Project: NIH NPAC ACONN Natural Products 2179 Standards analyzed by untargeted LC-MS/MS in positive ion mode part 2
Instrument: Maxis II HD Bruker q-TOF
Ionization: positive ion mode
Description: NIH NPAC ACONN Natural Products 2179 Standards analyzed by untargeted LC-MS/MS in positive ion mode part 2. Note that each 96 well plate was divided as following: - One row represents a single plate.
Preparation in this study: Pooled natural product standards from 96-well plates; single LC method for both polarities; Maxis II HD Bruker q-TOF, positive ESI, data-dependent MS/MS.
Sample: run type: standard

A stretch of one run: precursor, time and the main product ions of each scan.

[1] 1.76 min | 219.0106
79.017 ... 0.05
81.965 ... 0.05
97.005 ... 0.07
99.002 ... 0.08
107.964 ... 0.04
122.989 ... 0.09
123.976 ... 0.05
125.975 ... 0.14
134.955 ... 0.03
140.997 ... 0.14
143.931 ... 0.03
143.983 ... 0.24
145.925 ... 0.07
145.982 ... 0.07
157.012 ... 0.04
158.954 ... 0.07
159.008 ... 1.00
166.986 ... 0.03
173.105 ... 0.02
194.996 ... 0.03
201.002 ... 0.07
219.014 ... 0.17

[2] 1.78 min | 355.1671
189.072 ... 0.06
205.066 ... 0.06
206.073 ... 0.06
217.065 ... 0.07
233.062 ... 0.05
234.068 ... 0.14
235.075 ... 0.05
249.092 ... 0.16
262.061 ... 0.06
263.069 ... 0.05
277.087 ... 0.21
278.087 ... 0.05
280.097 ... 0.07
307.095 ... 0.08
308.092 ... 0.14
308.129 ... 0.08
309.102 ... 0.06
322.109 ... 0.14
323.116 ... 0.16
324.119 ... 0.05
338.141 ... 1.00
339.144 ... 0.16

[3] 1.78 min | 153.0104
78.997 ... 0.32
79.022 ... 0.17
88.982 ... 0.06
88.993 ... 0.07
90.904 ... 0.08
91.953 ... 0.07
97.007 ... 1.00
101.015 ... 0.19
108.991 ... 0.23
109.011 ... 0.10
110.020 ... 0.15
118.017 ... 0.22
120.990 ... 0.05
122.971 ... 0.20
123.009 ... 0.30
124.007 ... 0.06
125.001 ... 0.06
139.001 ... 0.09
140.980 ... 0.45
141.017 ... 0.26
141.996 ... 0.16
150.962 ... 0.11

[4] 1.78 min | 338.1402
177.069 ... 0.04
197.969 ... 0.05
205.065 ... 0.16
206.073 ... 0.04
233.063 ... 0.05
234.067 ... 0.11
235.075 ... 0.04
237.093 ... 0.09
263.074 ... 0.09
264.061 ... 0.04
280.099 ... 0.18
292.097 ... 0.11
293.105 ... 0.07
295.100 ... 0.08
307.089 ... 0.08
307.112 ... 0.08
308.091 ... 0.24
308.130 ... 0.09
309.097 ... 0.06
322.104 ... 0.17
323.114 ... 0.17
338.139 ... 1.00

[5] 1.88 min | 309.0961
74.930 ... 0.32
98.093 ... 0.08
109.088 ... 0.10
140.080 ... 0.08
152.945 ... 0.22
153.102 ... 0.07
155.022 ... 0.08
162.076 ... 0.09
164.916 ... 0.10
167.079 ... 0.07
170.900 ... 0.09
170.961 ... 0.09
170.994 ... 0.07
172.992 ... 0.13
182.081 ... 0.09
185.167 ... 0.07
206.978 ... 0.07
211.091 ... 0.11
230.956 ... 0.21
239.141 ... 0.11
251.147 ... 0.07
309.094 ... 1.00

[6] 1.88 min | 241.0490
79.020 ... 0.25
84.959 ... 0.83
98.975 ... 0.34
102.969 ... 0.22
110.973 ... 0.13
116.986 ... 0.12
125.062 ... 0.24
128.987 ... 0.14
134.980 ... 0.42
152.996 ... 0.14
162.975 ... 0.32
163.008 ... 0.20
171.001 ... 0.15
180.987 ... 0.38
181.018 ... 0.31
195.000 ... 0.13
198.993 ... 0.17
199.029 ... 0.94
201.006 ... 0.23
217.039 ... 1.00
235.052 ... 0.14
237.033 ... 0.14

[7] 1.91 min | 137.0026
74.976 ... 0.06
76.997 ... 0.04
77.987 ... 0.20
78.010 ... 0.10
80.013 ... 0.07
86.004 ... 0.35
86.992 ... 0.86
87.111 ... 0.05
87.930 ... 0.04
87.999 ... 0.13
94.984 ... 0.07
95.009 ... 1.00
95.997 ... 0.78
98.001 ... 0.05
100.132 ... 0.05
104.015 ... 0.52
105.017 ... 0.05
116.007 ... 0.26
116.997 ... 0.04
125.014 ... 0.13
134.923 ... 0.06
134.979 ... 0.07

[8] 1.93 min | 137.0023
72.939 ... 0.04
73.981 ... 0.06
77.014 ... 0.06
77.988 ... 0.23
78.085 ... 0.04
86.006 ... 0.21
86.993 ... 0.83
90.943 ... 0.05
94.041 ... 0.05
95.009 ... 0.86
95.998 ... 1.00
96.997 ... 0.05
100.981 ... 0.05
101.940 ... 0.04
104.015 ... 0.61
105.007 ... 0.08
106.984 ... 0.06
108.015 ... 0.10
116.004 ... 0.17
116.997 ... 0.09
119.916 ... 0.05
125.010 ... 0.31

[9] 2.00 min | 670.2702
147.121 ... 0.17
168.053 ... 0.20
213.117 ... 0.23
233.124 ... 0.26
234.806 ... 0.20
261.117 ... 0.38
275.954 ... 0.20
277.088 ... 0.25
280.094 ... 1.00
281.117 ... 0.31
323.095 ... 0.19
331.062 ... 0.20
335.100 ... 0.51
338.138 ... 0.89
339.148 ... 0.19
356.151 ... 0.77
357.155 ... 0.17
367.106 ... 0.40
410.665 ... 0.18
411.237 ... 0.18
424.122 ... 0.18
427.122 ... 0.21

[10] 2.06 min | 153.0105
78.996 ... 0.39
97.008 ... 1.00
101.015 ... 0.18
106.975 ... 0.14
108.991 ... 0.21
109.010 ... 0.08
109.999 ... 0.05
110.016 ... 0.05
115.019 ... 0.06
118.018 ... 0.13
119.986 ... 0.08
122.966 ... 0.06
123.008 ... 0.18
123.976 ... 0.09
124.989 ... 0.08
127.043 ... 0.06
132.016 ... 0.19
138.961 ... 0.05
139.002 ... 0.06
140.980 ... 0.33
141.016 ... 0.38
141.988 ... 0.09

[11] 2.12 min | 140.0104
80.989 ... 0.13
87.991 ... 0.14
90.993 ... 0.24
97.004 ... 0.75
99.004 ... 1.00
104.957 ... 0.23
106.954 ... 0.11
108.981 ... 0.11
110.010 ... 0.30
117.014 ... 0.09
118.015 ... 0.15
125.975 ... 0.11

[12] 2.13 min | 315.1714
105.038 ... 0.03
131.081 ... 0.03
149.060 ... 0.04
172.069 ... 0.04
207.095 ... 0.04
227.093 ... 0.04
227.119 ... 0.03
228.104 ... 0.05
229.137 ... 0.03
239.119 ... 0.07
241.139 ... 0.04
242.101 ... 0.17
257.129 ... 0.32
270.100 ... 0.05
272.149 ... 0.08
285.125 ... 0.82
286.134 ... 0.08
287.183 ... 0.04
288.181 ... 0.05
297.208 ... 0.04
300.150 ... 0.04
315.170 ... 1.00
